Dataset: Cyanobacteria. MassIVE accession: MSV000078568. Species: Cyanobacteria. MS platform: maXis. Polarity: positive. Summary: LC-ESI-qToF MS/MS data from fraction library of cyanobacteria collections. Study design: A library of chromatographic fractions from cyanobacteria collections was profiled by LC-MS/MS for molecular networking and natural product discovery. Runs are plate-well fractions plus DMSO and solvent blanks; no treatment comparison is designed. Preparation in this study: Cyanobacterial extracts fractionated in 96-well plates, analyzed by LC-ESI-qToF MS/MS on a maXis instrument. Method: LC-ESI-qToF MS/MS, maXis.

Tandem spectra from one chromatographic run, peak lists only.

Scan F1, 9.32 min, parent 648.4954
abundant, >40%: 645.4548; 646.4568; 550.2603
less abundant, 10-40%: 327.2798; 229.1289; 387.2198; 473.2511; 632.8058; 381.3025; 196.0944; 244.9722; 537.3300; 557.2956; 644.5076; 388.9014; 463.2958; 157.0649; 272.7614; 339.1572; 499.3271; 563.2277; 158.9684; 289.1229; 488.2815; 619.4172; 226.9631; 241.1243; 443.2960; 475.3052; 632.4504; 151.1270; 223.1533; 486.1688; 506.2564; 645.2302; 337.1629

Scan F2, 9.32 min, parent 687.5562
abundant, >40%: 684.4989
less abundant, 10-40%: 685.5074; 684.4263; 319.2231; 347.1893; 545.1490
low abundance, <10%: 229.1530; 226.1776; 311.9553; 634.8999; 532.3094; 592.1586; 226.9547; 312.2928; 480.3683; 173.1113; 221.9303; 608.1575; 99.0438; 683.9720; 684.1810; 685.2014; 168.0694; 209.1077; 258.1444; 372.2106; 564.1467; 651.9144; 653.3734; 177.1137; 615.2296; 675.3346; 430.1433; 649.4241; 399.0996; 447.3524

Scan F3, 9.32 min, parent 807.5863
abundant, >40%: 805.5130; 497.3051; 333.1987; 594.3199; 679.4116; 719.4119; 331.1792; 525.2615; 619.3510
less abundant, 10-40%: 226.9548; 522.3163; 668.8889; 203.0687; 622.3922; 294.9442; 804.3365; 619.2884; 620.4576; 245.0625; 341.1279; 475.1881; 635.3613; 708.4540; 708.9413; 191.0063; 279.2607; 343.1412; 629.4664; 194.9925; 469.3330; 149.0621; 311.2943; 323.1674; 553.2397; 633.5869; 717.4053

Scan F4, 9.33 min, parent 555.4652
abundant, >40%: 553.3979; 302.9086; 393.3089; 531.8000; 392.7408; 553.8885; 154.9597; 149.0985; 467.2962; 374.0941; 428.3788; 444.2308; 515.2821; 552.3302; 553.5392; 158.9659; 326.3050; 320.1054; 351.7424; 537.4362; 516.3622; 527.3719; 400.2015; 286.2471; 302.2198; 437.1920; 103.0401; 258.1956; 331.2951; 398.1421; 96.0605; 418.9790; 524.3466; 514.7673; 199.0929; 454.3916

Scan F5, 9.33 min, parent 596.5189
abundant, >40%: 283.2610
less abundant, 10-40%: 284.2677; 383.2634; 593.3601; 379.8196; 557.3614; 594.5203; 593.4059; 564.4729; 436.2065; 308.1746; 494.1161; 184.8876; 568.1754; 593.4988; 405.3051; 562.7297; 234.0284; 346.8520; 494.1617; 564.2224; 576.5212
low abundance, <10%: 479.1044; 392.9459; 447.9124; 594.3832; 527.4359; 488.2111; 142.9313; 226.9594; 297.2795; 520.4443; 594.2690; 593.2685; 594.5801

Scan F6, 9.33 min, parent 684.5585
abundant, >40%: 311.2923; 682.1887; 682.5482; 212.7545; 626.4297; 227.9707; 378.2197; 553.3380; 283.0644; 373.8709; 455.3932; 552.1544; 564.1693; 566.1411; 653.1801; 667.3945; 134.0964; 414.2675; 285.2380; 484.3322; 511.1258
less abundant, 10-40%: 265.1839; 386.3862; 447.9081; 490.2049; 493.1921; 648.4083; 682.8952; 157.0574; 330.2058; 615.4192; 681.3651; 326.3121; 375.1995; 665.5195; 349.1721

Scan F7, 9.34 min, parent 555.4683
abundant, >40%: 552.4063; 142.9385; 241.0761; 553.3611; 522.3210; 205.0272; 465.7362; 318.2143; 477.3813; 552.3506; 253.1020; 371.2439; 535.4268; 351.2315; 524.3467; 524.8526; 306.9115; 427.2965; 551.8413; 216.9224; 355.2256; 484.2666; 486.7878; 345.3455; 478.4036; 519.3057; 163.1072; 553.6752; 367.2101; 552.6409; 553.2888; 401.1376; 453.6922; 458.8693; 526.8147; 538.4531

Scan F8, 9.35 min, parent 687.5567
abundant, >40%: 685.5061; 684.5030; 686.0085; 519.4463; 685.3831
less abundant, 10-40%: 255.2370; 152.1169; 288.9401; 257.2342; 216.9254; 372.1608; 619.4273; 346.7854; 448.0136; 684.1960; 234.1015; 525.2174; 257.1193; 669.1746; 356.8326; 375.2420; 344.7725; 430.3251; 315.0700; 200.1670; 332.8544; 352.6724; 592.6335; 175.0884; 201.1169; 204.0766; 666.1873; 684.4350; 685.2000; 683.4157

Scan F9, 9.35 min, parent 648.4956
abundant, >40%: 645.4583; 646.4548; 565.2480
less abundant, 10-40%: 291.1157; 537.3625; 503.2389; 381.0268; 501.2127; 326.2368; 350.3035; 562.3288; 376.1947; 450.2064; 174.9489; 151.1148; 309.2747; 419.2113; 646.3912; 444.8603; 491.2416; 547.2745; 288.9164; 331.2445; 221.0774; 285.1541; 298.1242; 385.1786; 508.7759; 601.2094; 616.4149; 644.4733; 158.9660; 463.3174; 507.2465; 199.1098; 238.1223

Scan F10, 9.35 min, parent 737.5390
abundant, >40%: 509.2755; 708.9628; 561.4442; 493.3896; 575.4233; 311.2524; 734.5497; 734.5068; 735.4698; 470.2875; 449.9742; 469.2748; 347.2032; 734.5684
less abundant, 10-40%: 223.2098; 735.5351; 222.0845; 252.0457; 471.2916; 285.1675; 560.4382; 719.4656; 437.2005; 679.3461; 349.2317; 611.1695; 251.2069; 399.2468; 494.3994; 301.2037; 348.2258; 559.4588; 226.9474; 594.4757; 650.1224; 735.6979

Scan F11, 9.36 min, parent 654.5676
abundant, >40%: 311.2903; 550.2621; 565.2454; 651.2770
less abundant, 10-40%: 652.2896; 312.2955; 493.3946; 652.4100; 480.2444; 551.2462; 580.2637; 111.0809; 478.3818; 505.3615; 155.1060; 652.5266; 133.1051; 506.2924; 175.1121; 258.1768; 497.3170; 622.3279; 133.0867; 227.2503; 653.0532; 165.0878; 542.7823; 295.2418; 465.2811; 521.2665; 536.2238; 437.7790; 577.7834; 648.3984; 379.9206; 384.2341

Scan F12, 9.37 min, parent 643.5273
abundant, >40%: 640.4752; 641.4784
less abundant, 10-40%: 640.2824; 641.2899
low abundance, <10%: 639.5516; 385.1397; 641.5712; 509.6516; 397.2891; 509.2878; 423.2382; 413.3934; 567.3750; 640.9570; 639.8385; 372.1456; 524.4425; 107.0825; 487.8202; 505.1603; 537.2902; 149.0938; 255.1322; 430.9198; 507.9594; 608.6977; 321.8775; 508.2917; 521.0258; 240.9835; 283.0211; 319.1095; 332.2993; 497.3195; 317.2000; 414.1908

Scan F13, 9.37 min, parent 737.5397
abundant, >40%: 509.2717; 311.2571; 469.2787; 735.4883; 325.2349; 734.5446; 700.4688
less abundant, 10-40%: 286.2494; 735.1868; 327.2908; 618.1693; 723.5065; 734.5050; 219.1762; 654.1878; 262.9206; 201.0802; 154.0644; 157.1224; 209.0155; 233.1861; 316.1766; 381.1551; 562.4624; 564.1501; 582.4997; 706.1455; 249.2169; 344.9906; 658.5312; 482.2108; 288.2066; 470.2812; 272.0555; 337.2739; 469.3333

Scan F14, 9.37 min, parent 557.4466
abundant, >40%: 555.4244
less abundant, 10-40%: 301.1598; 343.2926; 436.1402; 277.1401; 524.3605; 555.8519; 432.3999; 197.0850; 214.2113; 270.2402; 275.1395; 525.3726; 134.9989; 149.1302; 186.1154; 463.6687; 485.4454; 511.2836; 287.1266; 301.0829; 424.8978; 284.2678; 366.2955; 430.3128; 307.7557; 515.9963; 171.1352; 481.8439; 506.3417; 539.3572; 555.5029; 375.1612; 538.4888; 163.1453; 177.1059

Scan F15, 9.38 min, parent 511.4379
abundant, >40%: 508.5805; 508.5337; 467.7482; 509.5560; 457.6852; 210.1418
less abundant, 10-40%: 391.2440; 214.1501; 469.7170; 431.7753; 226.9498; 227.9498; 149.0500; 272.1967; 378.8277; 388.3838; 416.0314; 509.5820; 188.9685; 372.1724; 369.2033; 508.4708

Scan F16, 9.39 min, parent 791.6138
abundant, >40%: 789.5073; 788.5966; 461.2162; 507.2863
less abundant, 10-40%: 235.2087; 566.1569; 311.2907; 313.2674; 789.6011; 121.0688; 127.0414; 312.2950; 109.1015; 123.0452; 313.2973; 441.2953; 631.4196; 634.5886; 683.2900; 700.4258; 392.8273; 483.2551; 209.0152; 356.1710; 534.4323; 169.1028; 343.2332; 536.2633; 401.2648; 487.8196; 774.5209; 789.4213; 141.0888; 187.1482; 251.0892; 189.1735

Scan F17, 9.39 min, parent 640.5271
abundant, >40%: 465.2301; 311.2919; 561.2469; 492.2156; 565.2382; 537.2513; 637.4458; 538.2480; 477.2069; 164.9445; 129.0522
less abundant, 10-40%: 522.2704; 533.2552; 268.3003; 552.2734; 413.2351; 421.2505; 437.1917; 191.1740; 507.2757; 550.2619; 337.1846; 153.0508; 264.2028; 356.2412; 521.3295; 599.3757; 637.8890; 280.1924; 638.6705; 340.3380; 363.1713; 412.1639; 489.6936; 291.1629; 313.1723

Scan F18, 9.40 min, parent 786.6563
abundant, >40%: 783.4972; 311.2951; 782.5038; 493.2801; 177.1136
less abundant, 10-40%: 604.4646; 753.5052; 226.0548; 371.1669; 450.1553; 507.2754; 778.9243; 156.0465; 709.4357; 184.0719; 195.0035; 226.9480; 229.1427; 318.2566; 170.0148; 283.2049; 629.4710; 784.2626; 613.0544; 105.0698; 524.3553; 100.1101; 173.1295; 555.3193; 783.6130; 512.7418; 631.5662; 764.2548; 764.5353; 289.2172; 398.2530

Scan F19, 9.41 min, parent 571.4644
abundant, >40%: 569.3989
less abundant, 10-40%: 569.3278; 272.1302; 387.6614; 471.3558; 544.4695; 568.3056; 269.1904; 383.2390; 356.9030; 229.0952; 244.1283; 494.5573; 522.3331; 569.4778; 248.1398; 466.1945; 256.2669; 303.1884; 530.2854; 551.4331; 227.9912; 235.0700; 287.1543; 440.3838; 568.4996; 568.7344; 352.1634; 546.2725; 298.8969; 392.8384; 508.3077; 347.4147; 371.1574; 256.1590; 346.4029

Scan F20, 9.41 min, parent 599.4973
abundant, >40%: 597.4163; 596.4526; 597.4922; 596.3656; 167.1184
less abundant, 10-40%: 226.9528; 412.2439; 582.4307; 580.2525; 200.1742; 588.3525; 515.2220; 134.0937; 105.0859; 558.6526; 199.1461; 235.1188; 533.4657; 333.6890; 416.3509; 531.1656; 251.1360; 476.3805; 513.7687; 566.3310; 597.1871; 129.9827; 348.3388; 442.8635; 201.1671; 442.8258; 478.5067; 259.1129; 341.2520; 584.4409; 596.4058

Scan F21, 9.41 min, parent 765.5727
abundant, >40%: 763.4905
less abundant, 10-40%: 495.2900; 511.2850
low abundance, <10%: 311.2924; 158.9630; 313.2783; 700.9354; 129.0565; 203.1844; 545.2684; 728.5066; 739.5151; 762.4537; 385.1931; 391.2506; 631.2334; 455.2180; 762.9611; 521.2740; 762.6143; 373.2508; 493.1201; 701.5309; 310.2439; 137.1340; 150.0643; 268.0978; 351.2155; 512.2867; 585.4709; 685.9962; 717.2875; 730.9546; 445.2872; 462.3638; 634.8882

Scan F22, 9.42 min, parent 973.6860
abundant, >40%: 347.0927; 601.3297; 844.4751; 463.1466; 385.1784; 971.5948; 731.3831
less abundant, 10-40%: 843.4678; 362.9242; 602.3048; 971.4696; 389.1252; 317.0871; 405.1438; 535.1526; 883.4903; 332.2438; 884.4822; 230.0842; 571.3141; 329.1211; 647.2823; 675.3432; 732.3816; 301.0926; 310.1541; 675.3846; 970.7565; 392.2510; 547.2465; 831.4778; 185.0453; 354.1415; 585.3148; 170.0223; 669.4404

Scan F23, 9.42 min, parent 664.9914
abundant, >40%: 661.4719; 662.4769; 662.5439; 597.4093
less abundant, 10-40%: 663.4027; 598.4249; 599.4250; 663.4637; 595.3039; 165.0847; 290.1277; 636.4636; 663.3087; 240.0785; 226.9571; 287.1730; 650.3098; 193.0850; 589.3954; 634.3719; 185.8923; 649.5067; 289.0847; 362.1020; 351.2081; 532.3632; 663.3538; 476.2937; 563.1296; 588.4538; 662.9613; 155.0857; 215.0852; 314.2714; 332.2692; 375.2487

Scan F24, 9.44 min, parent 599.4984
abundant, >40%: 596.4474; 597.4509
low abundance, <10%: 596.3688; 430.9431; 226.9527; 596.5676; 481.7461; 596.3165; 596.7903; 113.0395; 288.9189; 489.2831; 594.2458; 590.8376; 184.1032; 476.1024; 557.3833; 424.3018; 427.3445; 458.1988; 496.1293; 550.1253; 551.3348; 596.0322; 201.0739; 583.5019; 597.8310; 294.9684; 371.2401; 541.1313; 558.2856; 562.3553; 597.3539; 262.9197; 586.6786

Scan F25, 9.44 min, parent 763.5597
abundant, >40%: 313.2787; 495.2914; 291.1940; 628.8536; 492.8990; 761.5006; 288.9211; 760.5808; 311.2905; 335.0898; 508.4018; 693.4795; 145.0561; 250.1562; 536.8167; 309.2471; 383.1610; 151.1118; 415.1497; 489.2743; 551.2554; 201.0740; 428.1881; 450.7033; 192.1460; 356.9217; 147.1220; 254.0867; 315.1644; 573.7517; 639.7558; 641.7504; 269.9875; 471.2952; 598.2008; 91.8689

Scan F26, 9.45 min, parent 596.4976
abundant, >40%: 594.4849; 311.2907; 577.4656; 105.0696; 219.1224; 593.4139; 459.4737
less abundant, 10-40%: 390.2278; 309.0791; 312.2975; 402.3448; 594.3816; 581.3600; 594.6339; 267.0886; 341.2519; 363.6902; 538.1729; 113.0966; 226.7459; 255.1599; 289.1794; 524.4316; 552.3469; 515.3438; 269.0597; 313.2949; 421.1352; 511.2548; 226.9531; 261.2239; 400.9291; 499.8505; 564.2916; 269.1021; 276.1330

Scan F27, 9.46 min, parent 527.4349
abundant, >40%: 525.3671; 524.3643
less abundant, 10-40%: 524.8595; 320.8597; 361.7914; 243.1529; 487.3088; 186.0876; 322.8553; 421.8011; 388.8506; 466.7530; 511.8804; 519.9849; 267.1569; 217.1123; 279.1103; 484.0637; 416.2492; 433.7069; 492.7223; 525.4708; 272.1891; 436.2758; 485.3560; 246.0752; 266.8935; 455.1966; 524.5455; 387.9434; 464.7261; 525.8649; 109.1012; 203.0681; 440.2834

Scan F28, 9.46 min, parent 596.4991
abundant, >40%: 594.4823; 594.4336; 311.2965; 594.3996; 311.2659; 527.3865; 158.1061
less abundant, 10-40%: 396.2694; 484.3176; 492.4927; 96.9437; 189.1676; 513.4528; 402.3189; 452.3312; 401.3875; 593.5081; 507.2897; 593.2227; 344.2912; 532.7901; 590.8067; 351.3049; 587.0015; 540.8213; 546.9469; 594.3596; 560.3516; 563.8671; 593.4553; 578.2743; 593.6735; 192.1791; 336.2527; 424.3018; 474.7401

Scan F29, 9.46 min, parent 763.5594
abundant, >40%: 495.2954; 760.5199; 509.2655; 760.5638; 761.5056; 226.9527; 325.2768; 257.1280; 374.9171; 127.0434; 481.8334; 703.4969; 165.1026; 576.7584; 493.8759; 382.3084
less abundant, 10-40%: 422.8684; 241.0382; 325.2259; 372.2326; 601.4409; 730.4572; 149.0933; 242.9264; 261.1866; 747.4636; 748.4464; 294.1647; 430.9018; 509.3040; 213.1169; 565.4740; 746.5880; 291.1906; 292.1920; 496.2973

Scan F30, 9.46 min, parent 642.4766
abundant, >40%: 640.4766; 640.2779
less abundant, 10-40%: 639.2793; 639.4091; 639.4770; 597.4127; 640.5833; 639.8963; 217.1123; 598.4066; 283.1473; 612.3844; 592.1521; 228.0031; 360.1242; 187.1042; 435.2872; 560.8651; 163.1143; 279.1469; 533.7643; 537.2455; 557.6041; 151.0018; 576.7966; 226.9537; 624.4970; 283.2593; 427.3773; 470.2244; 638.2115; 640.9391; 336.2673; 571.3091; 566.1869; 537.2823

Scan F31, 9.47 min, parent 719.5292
abundant, >40%: 715.4933; 717.4877; 716.4983; 575.3891; 506.4206; 716.5786; 155.1055; 353.3106; 165.0540; 267.1342; 686.9572; 449.1332; 245.2300; 311.1045; 690.1276; 121.0961; 427.2087; 163.1092; 289.1997; 390.2357; 188.0963; 195.1754; 439.1776; 717.8073; 200.9554; 260.1393; 325.2419; 360.7287; 149.0957; 690.4017; 554.9431; 715.9395; 203.1673; 469.2756; 494.3889; 643.1929

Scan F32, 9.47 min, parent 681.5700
abundant, >40%: 311.2938
less abundant, 10-40%: 312.2963; 313.3014
low abundance, <10%: 177.1123; 678.5073; 314.3083; 645.0110; 137.1386; 576.4908; 255.1186; 634.2715; 649.4507; 178.1183; 187.1478; 677.4493; 133.0886; 679.4961; 309.1876; 378.2689; 679.3642; 679.4191; 664.6503; 183.1191; 207.1031; 226.9527; 284.1695; 311.1606; 324.2082; 374.3278; 646.5432; 245.1864; 416.3994; 595.3619; 615.4451; 665.8513; 678.4545

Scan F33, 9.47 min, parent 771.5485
abundant, >40%: 703.4962; 704.4973
less abundant, 10-40%: 430.9214; 705.5051
low abundance, <10%: 768.5027; 153.0997; 706.5110; 566.8869; 226.9499; 286.1621; 135.1164; 390.8530; 498.9028; 301.1717; 769.5462; 465.3611; 227.9490; 302.1082; 769.4857; 619.5697; 768.1859; 316.1755; 355.1494; 514.3099; 393.2367; 433.2139; 561.4402; 639.4286; 738.3735; 158.9680; 645.4305; 738.5574; 769.6094; 459.2170; 624.4970; 248.2431

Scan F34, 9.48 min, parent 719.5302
abundant, >40%: 715.4933; 313.2691; 244.1596; 703.5305; 528.2534; 243.1749; 285.2409; 128.0774; 404.9240; 501.3738; 499.2241; 693.3862; 365.1494; 382.8188; 447.9159; 123.1135; 149.0619; 215.1438; 271.2055; 302.2885; 665.4005; 219.1374; 287.1631; 465.3575; 716.4941; 155.0809; 386.2292; 435.2629; 706.4734; 170.0510; 437.3328; 467.3557; 601.7256; 301.2101; 606.4158; 702.5333

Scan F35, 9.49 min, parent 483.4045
abundant, >40%: 480.5413; 481.5495
less abundant, 10-40%: 481.4564; 329.2008; 351.1898; 351.2159; 335.2979; 451.3040; 170.9943; 101.0639; 169.0095; 214.1671; 335.2250; 386.2292; 226.9470; 409.4573; 481.2685; 403.1321; 481.1893; 481.3431

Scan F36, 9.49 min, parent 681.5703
abundant, >40%: 311.2954
less abundant, 10-40%: 312.2980; 679.4442
low abundance, <10%: 313.3068; 650.4155; 443.3723; 497.3097; 327.1713; 383.0369; 657.4120; 641.6707; 353.2288; 584.4933; 177.1092; 226.9525; 269.0634; 274.1628; 395.1415; 325.9056; 214.2662; 677.5247; 270.9827; 524.6283; 317.0859; 621.3046; 642.9243; 144.9317; 174.1089; 181.0571; 185.1147; 244.1130; 261.1356; 540.9377; 547.8741; 315.2531; 615.3175

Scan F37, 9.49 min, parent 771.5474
abundant, >40%: 703.4965
less abundant, 10-40%: 704.4974; 226.9493; 705.5009; 769.5003; 768.4945; 769.5404; 498.8940
low abundance, <10%: 430.9036; 377.2263; 263.2169; 726.9614; 699.2250; 556.4449; 621.3790; 231.1783; 315.0906; 634.8724; 700.4568; 745.4097; 288.9193; 229.1045; 352.2459; 405.2964; 561.3278; 668.5662; 752.9203; 375.2144; 423.2987; 269.2396; 300.2990; 592.8892; 158.9657; 173.1529; 753.4719; 362.9286

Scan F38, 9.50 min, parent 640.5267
abundant, >40%: 311.2941
less abundant, 10-40%: 638.4905; 637.4932; 312.3001; 637.3019; 565.2480; 621.2585; 210.1183; 565.2874; 571.4373; 638.3124; 493.2488; 311.3347; 545.2455; 501.2090; 111.0450; 276.1995; 133.0842; 223.1500; 546.2454; 629.8749; 313.3024; 637.5842; 501.9621; 567.5824; 598.1676; 503.2246; 602.6680; 545.2861; 638.4453; 536.2735; 595.3871; 598.4109; 213.1666; 411.3479; 473.2375

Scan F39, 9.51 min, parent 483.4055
abundant, >40%: 481.2623; 481.3438; 481.5507; 480.5480; 333.1699; 337.1735; 366.8969; 469.4101; 193.1572; 197.0651; 428.8645; 257.1444; 399.3377; 432.2295; 247.9490; 288.9179; 474.7236; 480.1454; 170.2198; 335.2179; 338.7685; 425.2171; 480.3363; 303.0780; 444.2513
less abundant, 10-40%: 481.4890

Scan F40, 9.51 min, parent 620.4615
abundant, >40%: 617.4553; 618.4609; 604.5309; 618.5151; 546.2599; 582.8686; 226.9621; 591.2529; 599.0831; 105.0229; 166.0836; 579.0221
less abundant, 10-40%: 170.1575; 453.1958; 310.2703; 364.2159; 573.2637; 617.5681; 197.0819; 257.1827; 555.8303; 575.3840; 616.4434; 617.9333; 618.7679; 363.2096; 483.8719; 560.4185; 605.4706; 617.2449; 177.1109; 363.1787; 377.2224; 211.1378; 336.2899; 337.1625
